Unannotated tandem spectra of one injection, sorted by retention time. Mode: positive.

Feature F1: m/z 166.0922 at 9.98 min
#mz int
84.053 3.0
107.059 2.7
123.089 4.0
124.000 2.2
124.086 100.0
125.079 16.5
138.102 4.3
139.084 2.7
148.084 7.9
150.063 2.5

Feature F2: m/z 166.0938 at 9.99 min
#mz int
83.059 1.8
83.085 2.2
84.041 4.0
107.058 4.2
108.057 1.9
123.997 1.7
124.087 86.9
125.075 7.2
132.048 2.3
148.086 3.3
149.078 2.6
150.070 2.3
166.098 100.0

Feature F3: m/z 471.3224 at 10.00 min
#mz int
115.074 39.1
127.124 41.3
135.001 52.2
141.068 63.1
146.995 47.8
147.014 97.8
151.988 56.5
166.973 69.6
180.115 69.6
191.023 100.0
200.953 89.1
209.087 58.7
216.922 41.3
232.121 45.6
243.930 47.8
244.302 47.8
247.051 45.6
251.160 65.2
254.055 54.4
255.008 45.6
276.982 60.9
288.952 47.8
291.998 56.5
298.974 58.7
349.935 41.3
352.144 52.2
366.143 56.5
379.914 60.9
391.043 58.7
405.246 50.0
424.229 78.3
458.835 82.6
468.198 41.3
468.362 45.6
469.226 41.3
469.289 84.8

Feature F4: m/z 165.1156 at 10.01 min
#mz int
83.062 5.7
84.043 2.3
94.062 2.2
107.062 2.3
108.061 2.3
118.963 2.5
123.090 3.2
124.058 3.3
124.086 100.0
125.069 9.8
126.156 2.1
148.085 4.6
149.080 2.8
163.094 3.6
165.112 45.0

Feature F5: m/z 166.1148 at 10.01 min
#mz int
81.046 3.0
82.025 1.7
83.059 6.1
84.039 3.3
85.037 4.5
107.060 3.0
108.007 2.0
109.075 2.7
124.087 100.0
125.075 8.9
126.064 1.5
133.075 1.8
138.104 2.4
148.088 14.1
150.068 3.3
150.100 2.5

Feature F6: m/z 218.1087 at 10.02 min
#mz int
80.947 53.1
82.945 29.5
90.974 100.0
118.062 12.5
126.065 8.9
133.051 8.0
137.105 8.5
173.983 27.7
177.107 8.5
200.120 9.4
201.099 10.3
218.112 14.7

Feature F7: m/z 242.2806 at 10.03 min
#mz int
90.976 8.6
99.115 4.3
106.950 4.1
107.966 17.9
152.963 4.5
154.059 4.9
165.083 5.3
174.990 3.9
187.134 5.3
195.966 3.5
198.995 4.9
201.121 3.5
242.284 100.0

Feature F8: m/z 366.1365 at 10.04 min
#mz int
87.974 27.7
96.916 30.8
139.075 30.8
141.091 52.3
147.012 26.2
163.006 44.6
163.073 41.5
175.009 38.5
181.011 36.9
184.887 49.2
195.970 73.9
210.182 27.7
218.931 49.2
219.215 50.8
226.950 26.2
231.060 49.2
233.026 55.4
243.105 30.8
251.113 32.3
266.103 26.2
284.262 27.7
291.149 33.9
295.992 32.3
297.039 24.6
297.137 38.5
298.969 38.5
301.006 26.2
307.199 32.3
309.141 27.7
320.092 24.6
320.998 32.3
364.092 33.9
364.145 24.6
364.204 44.6
366.137 100.0

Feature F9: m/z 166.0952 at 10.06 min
#mz int
82.025 3.2
84.047 1.9
93.067 1.2
107.056 1.7
120.087 2.0
121.969 1.7
124.087 66.7
125.050 3.8
125.081 11.0
126.073 2.0
147.094 5.0
148.087 4.6
149.089 1.5
150.069 1.0
166.097 100.0

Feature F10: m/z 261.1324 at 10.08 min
#mz int
90.977 15.1
126.000 5.6
126.026 22.9
135.000 3.2
150.108 5.4
201.100 6.8
202.106 3.8
202.971 4.4
220.134 3.2
251.912 3.6
261.131 100.0

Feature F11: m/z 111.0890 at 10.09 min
#mz int
94.067 5.9
97.005 7.0
98.009 8.0
106.017 4.1
111.091 100.0

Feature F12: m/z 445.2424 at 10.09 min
#mz int
132.986 4.2
140.063 6.6
141.054 6.1
147.006 7.0
158.021 5.6
158.961 5.9
177.044 4.2
193.993 6.3
195.971 12.4
197.077 4.9
226.945 4.4
233.024 4.0
243.942 8.7
247.973 4.9
252.869 4.2
259.036 6.3
263.959 9.1
275.042 7.0
277.143 4.2
280.126 5.6
315.091 4.0
317.131 7.0
331.945 12.9
343.106 4.7
361.249 6.1
364.281 4.4
374.955 4.2
375.058 5.6
379.102 5.2
399.232 11.7
399.926 9.8
403.926 4.2
429.303 4.7
443.234 8.7
443.336 50.8
445.239 100.0

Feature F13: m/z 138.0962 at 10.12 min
#mz int
111.068 72.2
121.968 47.2
122.094 66.6
123.074 100.0

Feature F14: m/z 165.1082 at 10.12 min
#mz int
81.039 3.4
83.057 3.2
84.044 9.7
107.058 2.9
121.072 2.8
124.086 100.0
125.069 2.4
147.081 2.3
148.088 2.1
149.105 3.2
165.112 30.1

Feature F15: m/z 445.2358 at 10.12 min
#mz int
87.042 4.5
90.976 7.5
125.075 4.6
158.981 3.5
165.118 3.2
174.011 4.5
175.034 4.5
187.108 4.5
195.974 11.0
213.048 3.0
226.897 3.2
263.958 5.4
299.049 3.4
301.016 3.0
306.276 3.0
307.163 3.2
308.972 3.4
312.002 4.6
314.885 4.2
322.168 4.2
331.947 9.1
341.196 3.7
348.162 3.8
353.173 3.7
357.154 4.0
365.184 3.8
389.168 3.0
390.143 3.8
399.233 5.1
399.961 3.0
401.225 3.2
402.205 3.5
443.113 5.3
443.217 4.8
443.333 37.5
445.238 100.0

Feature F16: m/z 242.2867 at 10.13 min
#mz int
85.100 5.2
87.976 5.0
90.975 11.3
105.002 4.2
106.949 4.0
107.964 6.9
121.072 3.8
130.068 4.6
142.161 4.6
148.927 5.4
172.007 4.2
173.983 3.8
175.033 9.5
175.115 4.8
184.892 6.3
186.223 5.0
188.150 4.2
195.973 9.9
201.114 8.1
207.133 4.6
213.979 4.8
240.083 5.8
240.129 4.8
242.284 100.0

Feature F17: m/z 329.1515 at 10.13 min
#mz int
80.949 23.6
90.977 87.6
107.962 24.7
116.104 23.6
123.043 40.4
137.053 25.8
145.079 23.6
148.013 29.2
158.964 100.0
162.000 19.1
187.077 24.7
191.023 21.3
197.087 33.7
205.077 18.0
207.113 73.0
208.126 21.3
215.138 19.1
240.983 23.6
263.957 23.6
273.168 24.7
281.004 22.5
283.162 48.3
327.098 18.0
327.181 37.1
327.215 18.0

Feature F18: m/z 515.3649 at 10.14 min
#mz int
87.979 41.1
90.974 35.6
102.065 31.1
123.046 26.7
137.054 35.6
139.074 33.4
147.012 41.1
151.141 32.2
158.963 78.9
165.049 31.1
170.025 35.6
190.024 25.6
195.972 100.0
196.979 30.0
217.945 28.9
220.092 27.8
221.058 32.2
226.022 31.1
245.102 37.8
262.985 30.0
263.959 35.6
269.141 25.6
271.019 25.6
285.046 25.6
309.125 26.7
309.379 32.2
310.885 33.4
331.943 53.3
367.961 25.6
376.979 28.9
427.126 25.6
467.919 36.7
470.317 44.4
512.233 28.9
513.273 56.7
513.336 42.2

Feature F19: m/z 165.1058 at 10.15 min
#mz int
81.041 6.6
82.063 3.2
83.058 9.3
107.050 3.4
120.073 3.6
123.077 2.7
124.087 100.0
125.072 6.9
133.078 4.4
138.088 4.0
138.113 2.2
147.085 2.5
148.087 15.2
149.071 4.8
165.110 60.5

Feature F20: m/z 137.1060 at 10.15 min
#mz int
96.082 8.9
123.078 10.0
131.046 8.2
137.106 100.0

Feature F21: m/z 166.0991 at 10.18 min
#mz int
80.958 2.8
81.039 2.3
107.055 1.5
122.098 2.1
123.062 1.7
124.086 93.1
125.075 7.1
126.083 1.3
147.092 1.8
148.087 4.3
149.081 2.4
150.014 2.0
151.013 1.8
166.098 100.0

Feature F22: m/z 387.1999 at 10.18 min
#mz int
80.946 5.2
82.941 5.3
90.976 5.9
124.047 2.4
149.075 3.5
163.064 2.8
168.035 3.1
169.035 5.0
183.961 5.0
184.892 4.3
190.029 4.5
191.013 9.5
193.126 3.2
216.921 2.9
221.114 2.7
232.981 3.5
234.020 2.5
238.001 5.3
241.975 4.6
254.976 2.9
255.117 3.8
261.095 2.7
283.124 2.8
308.054 3.5
319.002 2.9
331.155 3.2
342.209 2.8
352.309 4.5
385.186 11.9
385.260 19.9
387.201 100.0

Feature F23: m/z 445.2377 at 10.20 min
#mz int
82.946 5.3
90.975 12.5
104.988 5.3
158.966 6.2
159.960 6.2
167.008 3.7
173.078 4.7
195.973 14.0
197.979 4.7
208.095 4.9
227.958 5.3
229.029 4.5
235.966 4.9
238.952 4.1
240.263 7.0
241.045 5.3
247.174 5.5
254.053 3.9
263.954 7.0
291.159 4.7
292.931 4.7
297.960 5.5
306.987 4.9
312.293 4.5
331.934 13.3
333.109 5.3
341.187 4.1
342.175 4.1
384.028 6.0
399.161 6.4
399.234 17.3
399.934 4.1
423.215 6.0
443.225 9.6
443.337 61.4
445.243 100.0

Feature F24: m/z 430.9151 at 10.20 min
#mz int
90.977 37.2
123.038 4.6
125.098 4.0
157.023 3.4
158.964 23.0
184.884 3.4
190.017 4.2
194.124 4.8
197.044 5.7
205.123 6.3
213.927 4.2
226.951 100.0
226.987 8.7
227.946 5.3
228.959 3.8
252.068 4.2
259.173 6.3
261.104 4.9
266.092 4.2
272.129 6.3
283.097 3.8
286.982 4.9
294.939 5.7
315.953 4.6
343.224 5.1
345.983 3.6
353.117 4.8
362.273 4.8
375.208 6.7
375.247 5.1
411.282 4.2
414.974 4.2
428.090 5.9
428.306 10.9
429.179 7.7
429.281 36.4

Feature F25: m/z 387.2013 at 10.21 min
#mz int
87.975 4.0
90.973 4.5
104.005 4.0
104.998 6.2
125.037 5.7
126.027 5.2
158.967 4.7
168.038 12.4
169.032 10.4
179.106 5.7
184.970 4.0
191.017 12.7
197.063 5.7
197.086 4.7
215.919 5.5
221.007 8.2
231.057 4.0
251.161 4.0
252.965 4.7
259.008 6.5
305.175 7.2
313.135 8.7
316.183 6.5
317.213 4.2
318.098 5.2
318.992 4.0
320.862 4.0
341.192 6.5
345.241 6.9
385.184 16.1
385.224 12.7
385.263 27.1
385.289 17.6
387.202 100.0

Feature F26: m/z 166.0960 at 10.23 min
#mz int
81.038 2.1
82.033 3.2
83.060 6.7
84.043 4.3
123.080 2.2
123.095 3.4
124.086 95.3
125.081 12.9
125.927 1.4
126.064 1.4
138.105 5.1
138.132 2.9
148.083 3.8
150.117 1.7
163.141 1.8
166.098 100.0

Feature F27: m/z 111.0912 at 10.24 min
#mz int
88.004 5.9
97.009 6.6
111.090 100.0

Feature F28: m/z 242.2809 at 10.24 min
#mz int
85.100 14.0
90.976 13.1
107.967 19.9
123.093 4.8
156.083 3.5
173.980 4.4
174.012 5.7
175.029 4.2
175.959 7.7
197.117 8.3
213.964 5.5
242.284 100.0

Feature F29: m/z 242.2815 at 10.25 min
#mz int
87.972 2.9
90.968 3.5
107.967 15.0
125.980 3.2
135.989 2.9
144.081 3.2
146.079 2.9
152.961 2.4
173.990 5.3
184.007 4.2
191.988 2.9
195.973 7.7
202.111 4.2
224.094 5.0
224.154 2.6
242.283 100.0

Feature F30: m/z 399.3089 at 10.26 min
#mz int
90.975 5.2
91.054 5.9
134.963 5.6
136.007 8.5
148.009 8.7
158.962 4.5
165.007 6.1
186.997 4.7
209.025 5.2
213.977 6.3
217.083 5.9
227.960 7.7
229.023 7.0
230.984 5.4
233.016 4.7
234.023 5.9
235.128 4.5
255.061 4.9
263.051 4.5
263.954 11.7
267.117 4.5
272.983 6.6
285.072 7.5
298.104 4.7
309.101 6.1
329.045 5.2
330.158 5.2
330.999 7.0
339.124 5.4
357.292 6.3
370.237 4.9
397.183 11.0
397.236 6.3
397.292 6.6
397.323 6.8
399.308 100.0

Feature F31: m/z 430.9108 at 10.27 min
#mz int
74.935 6.3
90.976 12.2
100.111 5.1
139.079 6.6
145.026 5.1
158.969 10.5
160.968 2.9
170.027 5.9
171.101 3.2
201.088 2.9
212.005 4.2
216.922 3.1
225.977 5.4
226.903 3.6
226.951 100.0
228.964 2.7
233.024 3.6
279.132 5.3
293.128 2.7
294.942 7.0
334.166 3.9
345.232 5.6
363.063 3.9
363.146 5.4
363.176 5.4
376.229 3.6
388.961 3.9
396.320 2.9
428.242 3.4
428.300 16.5
429.180 2.7
429.277 30.2
429.321 18.5

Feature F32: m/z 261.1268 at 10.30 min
#mz int
90.974 18.5
91.979 8.6
107.964 8.0
126.028 32.7
148.036 4.6
158.962 4.6
188.103 5.1
203.118 6.7
217.130 5.6
223.162 7.0
261.130 100.0

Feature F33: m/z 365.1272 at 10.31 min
#mz int
80.947 21.8
90.976 100.0
123.040 18.9
129.990 10.1
136.047 9.2
148.013 6.7
157.030 15.1
158.097 10.5
158.964 69.7
161.023 23.9
163.000 20.2
166.061 8.8
168.036 9.7
170.028 8.0
183.057 7.6
189.028 6.7
190.018 14.7
195.976 8.4
226.807 10.9
226.954 57.6
227.961 15.5
229.022 8.0
233.114 9.2
241.118 10.1
253.093 12.2
265.103 8.8
291.167 10.5
293.100 12.2
297.141 7.1
298.969 9.7
305.175 11.3
321.908 7.6
346.214 10.9
350.211 7.1
363.176 16.8
363.299 8.8

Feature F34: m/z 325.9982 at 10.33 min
#mz int
90.976 100.0
98.028 7.9
123.942 5.4
125.026 10.5
132.987 4.9
139.073 9.7
155.963 13.3
158.963 45.9
159.962 6.4
173.991 9.7
181.079 10.8
190.905 11.3
190.995 5.9
193.086 5.6
195.097 5.4
195.957 8.5
209.069 7.4
213.979 9.7
216.003 6.2
229.109 6.2
240.976 5.9
258.115 6.7
258.990 5.4
266.147 9.7
266.759 11.3
269.138 6.4
283.147 6.7
286.994 8.2
324.162 5.6

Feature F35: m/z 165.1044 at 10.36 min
#mz int
82.061 3.2
83.060 3.9
109.099 2.5
123.092 3.0
124.061 3.4
124.086 100.0
124.148 3.6
125.077 6.8
134.095 3.4
136.096 3.6
137.104 2.3
148.081 15.7
149.088 2.9
165.108 36.9

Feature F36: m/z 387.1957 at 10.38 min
#mz int
80.942 17.1
87.979 28.2
101.070 45.3
123.064 16.2
158.968 33.3
169.034 17.1
183.061 20.5
184.982 29.9
190.018 49.6
191.021 14.5
197.110 20.5
218.915 35.0
223.101 39.3
231.157 16.2
236.996 16.2
246.040 14.5
249.109 18.8
250.970 17.1
257.127 21.4
259.004 18.0
261.029 15.4
263.993 22.2
283.153 15.4
284.150 20.5
295.181 15.4
310.134 29.1
317.067 16.2
317.200 18.0
319.111 17.1
320.867 18.0
340.247 23.1
341.194 82.1
357.109 16.2
385.159 38.5
385.225 55.6
385.255 100.0

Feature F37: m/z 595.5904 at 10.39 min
#mz int
89.062 8.4
128.015 7.7
152.969 13.9
158.965 25.4
183.096 9.9
195.971 48.0
217.950 18.0
223.951 7.4
226.951 32.2
232.984 8.4
235.963 48.6
242.926 9.0
245.075 7.4
253.926 8.4
258.096 8.7
260.962 9.9
263.957 19.8
276.034 11.1
294.948 9.0
300.950 22.3
307.118 10.2
310.313 11.5
322.984 8.4
335.034 12.1
335.976 8.1
362.922 10.5
368.950 44.6
386.962 13.9
429.873 9.0
436.940 12.4
476.944 12.4
504.923 100.0
529.008 7.7
529.268 7.7
552.019 13.0
593.322 13.9

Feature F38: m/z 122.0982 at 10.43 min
#mz int
82.066 8.4
95.048 5.6
105.013 9.8
122.096 100.0

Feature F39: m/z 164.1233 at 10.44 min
#mz int
90.976 5.8
118.060 7.2
123.078 8.1
124.087 100.0
125.086 9.4
137.066 6.1
148.060 9.2
148.085 5.8
164.125 13.3

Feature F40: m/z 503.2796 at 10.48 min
#mz int
87.974 5.5
132.984 4.9
147.015 7.5
162.996 4.7
169.034 4.9
189.047 5.5
209.091 6.7
213.978 6.4
214.973 6.0
227.035 6.0
233.027 8.0
235.033 7.5
235.102 5.8
235.142 6.9
280.264 4.9
295.885 5.8
298.968 7.5
319.079 5.1
322.996 5.1
329.924 4.7
337.099 4.9
365.141 8.9
366.019 4.9
399.228 4.9
445.361 5.5
449.248 6.0
449.697 6.4
456.957 5.1
457.278 6.9
483.818 5.5
500.243 5.8
500.282 7.3
501.266 12.2
501.336 9.5
501.377 18.8
503.284 100.0

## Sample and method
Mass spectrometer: impact
This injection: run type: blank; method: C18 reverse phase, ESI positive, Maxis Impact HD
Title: Malawi Legume Study
